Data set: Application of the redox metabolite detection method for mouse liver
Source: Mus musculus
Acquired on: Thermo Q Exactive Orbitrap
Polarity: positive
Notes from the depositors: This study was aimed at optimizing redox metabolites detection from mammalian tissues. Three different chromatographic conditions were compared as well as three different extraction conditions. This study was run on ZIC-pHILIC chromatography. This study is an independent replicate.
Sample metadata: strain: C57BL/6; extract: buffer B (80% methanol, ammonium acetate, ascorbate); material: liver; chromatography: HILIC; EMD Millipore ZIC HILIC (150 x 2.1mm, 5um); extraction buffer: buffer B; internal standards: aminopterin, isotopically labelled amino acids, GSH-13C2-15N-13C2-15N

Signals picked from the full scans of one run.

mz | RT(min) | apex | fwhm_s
404.236 | 5.83 | 3.8e4 | 24
145.049 | 5.85 | 1.6e5 | 17
415.042 | 5.85 | 1.6e5 | 262
224.083 | 5.85 | 1.5e5 | 26
438.379 | 5.85 | 1.5e5 | 260
780.550 | 5.85 | 1.4e5 | 13
424.363 | 5.85 | 1.1e5 | 53
417.040 | 5.85 | 1.0e5 | 269
512.415 | 5.85 | 7.9e4 | 27
305.268 | 5.85 | 7.4e4 | 45
186.112 | 5.85 | 7.1e4 | 24
214.180 | 5.85 | 6.1e4 | 199
193.155 | 5.85 | 6.0e4 | 13
265.180 | 5.85 | 5.4e4 | 69
489.360 | 5.85 | 5.3e4 | 9
309.227 | 5.85 | 4.9e4 | 110
455.162 | 5.85 | 4.7e4 | 14
370.432 | 5.85 | 4.5e4 | 39
333.300 | 5.85 | 4.2e4 | 96
139.112 | 5.85 | 3.7e4 | 155
488.301 | 5.85 | 3.6e4 | 57
205.120 | 5.88 | 1.7e5 | 13
575.125 | 5.88 | 1.7e5 | 18
342.177 | 5.88 | 1.5e5 | 18
380.337 | 5.88 | 8.0e4 | 68
473.103 | 5.88 | 4.0e4 | 56
108.056 | 5.88 | 3.4e4 | 20
85.028 | 5.90 | 1.9e5 | 15
270.085 | 5.90 | 1.2e5 | 16
329.025 | 5.90 | 7.2e4 | 15
581.132 | 5.90 | 7.0e4 | 10
419.016 | 5.90 | 5.5e4 | 13
250.188 | 5.90 | 5.3e4 | 29
758.220 | 5.90 | 4.8e4 | 62
214.253 | 5.90 | 4.6e4 | 13
355.116 | 5.90 | 4.0e4 | 34
204.136 | 5.93 | 1.2e5 | 22
173.056 | 5.93 | 6.8e4 | 16
277.237 | 5.93 | 3.8e4 | 33
204.131 | 5.95 | 1.9e5 | 18
